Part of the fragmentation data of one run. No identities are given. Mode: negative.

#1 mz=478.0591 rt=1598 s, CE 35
# Abundant [20-100%]
394.1107, 412.1682, 460.0253
# Less abundant [5-20%]
251.1533, 350.2477, 366.2152, 368.1742, 382.1861, 416.1402, 426.0669, 432.1426, 434.2007, 442.1800, 444.1024
# Low abundance [0-5%]
196.0172, 197.0274, 262.0591, 306.0952, 338.0795, 354.1172, 429.1793

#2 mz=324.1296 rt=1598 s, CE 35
# Abundant [20-100%]
278.1060
# Low abundance [0-5%]
306.1934

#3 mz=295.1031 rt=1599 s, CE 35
# Abundant [20-100%]
88.9312, 100.9192, 112.9974, 118.9441, 130.9535, 133.1263, 143.1008, 178.8915, 181.0370, 213.0916, 249.2060
# Less abundant [5-20%]
86.9376, 115.0179, 125.0483, 149.0737, 160.9813, 170.9767, 174.9398, 219.7895, 223.1865, 251.1183, 277.2450

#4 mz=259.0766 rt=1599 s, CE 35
# Abundant [20-100%]
136.9127, 187.1487, 215.0044, 241.0386
# Less abundant [5-20%]
96.9491, 127.8996, 131.1289, 145.9777, 169.1387, 174.8501, 186.1537, 190.9750, 240.2740
# Low abundance [0-5%]
100.0144, 129.9424, 179.0954, 181.1332, 231.0686

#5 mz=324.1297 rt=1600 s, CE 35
# Abundant [20-100%]
278.1224

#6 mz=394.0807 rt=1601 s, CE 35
# Abundant [20-100%]
347.2837, 348.1560, 348.9923, 350.1917, 376.1537
# Less abundant [5-20%]
182.9835, 210.7783, 213.1255, 263.0765, 272.2091, 274.3045, 279.0255, 283.0689, 305.9362, 332.8524, 333.8012, 346.0010, 364.3432
# Low abundance [0-5%]
169.1623, 187.2171, 232.8644, 307.1554

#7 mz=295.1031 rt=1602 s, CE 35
# Abundant [20-100%]
100.9822, 113.0013, 118.9124, 130.8857, 133.0981, 143.0184, 161.1305, 179.0412, 181.0362, 249.0419, 277.2371
# Less abundant [5-20%]
117.0193, 124.9494, 156.0110, 195.2262, 206.8755, 211.1699, 213.1459, 222.9902, 250.0713, 250.9549, 279.1956

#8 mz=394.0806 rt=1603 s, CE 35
# Abundant [20-100%]
213.0731, 279.2094, 306.0901, 307.0779, 347.2665, 348.2446, 350.1955
# Less abundant [5-20%]
122.8744, 180.9795, 229.1400, 232.1614, 261.1891, 294.1616, 301.8505, 322.1100, 328.0677, 331.2314, 334.3369, 346.1706, 362.4489, 374.2877, 376.3631

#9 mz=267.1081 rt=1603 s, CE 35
# Abundant [20-100%]
223.0222, 225.1162
# Less abundant [5-20%]
149.0434, 176.8956, 226.1570, 251.1488
# Low abundance [0-5%]
227.0991

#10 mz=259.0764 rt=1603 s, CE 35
# Abundant [20-100%]
137.0539, 146.1852, 179.0556, 186.9753, 196.8478, 214.9834, 230.7934
# Less abundant [5-20%]
96.9954, 122.8303, 144.0309, 157.0905, 170.9449, 205.0379, 225.2036, 241.2901

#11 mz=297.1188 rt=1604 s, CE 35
# Abundant [20-100%]
251.0675
# Less abundant [5-20%]
135.0615, 279.0768
# Low abundance [0-5%]
235.0327

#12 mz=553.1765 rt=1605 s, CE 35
# Abundant [20-100%]
309.0764, 339.1850, 349.3568, 355.1482, 375.3868, 404.4618, 411.2538, 427.4474, 430.8681, 435.9276, 437.3499, 438.4193, 448.1758, 452.1866, 453.3663, 457.2059, 470.3862, 494.1258, 509.1979, 534.0800, 535.3118, 536.2400

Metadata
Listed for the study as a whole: Petroselinum crispum, blank sample
Mass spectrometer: LTQ-FT (Thermo Fisher Scientific)
Sample: tissue: shoot; treatment: cultivation shelf grown; organism: Petroselinum crispum; cultivar: Paramount
Dataset: LC-MS analysis of parsley
Repository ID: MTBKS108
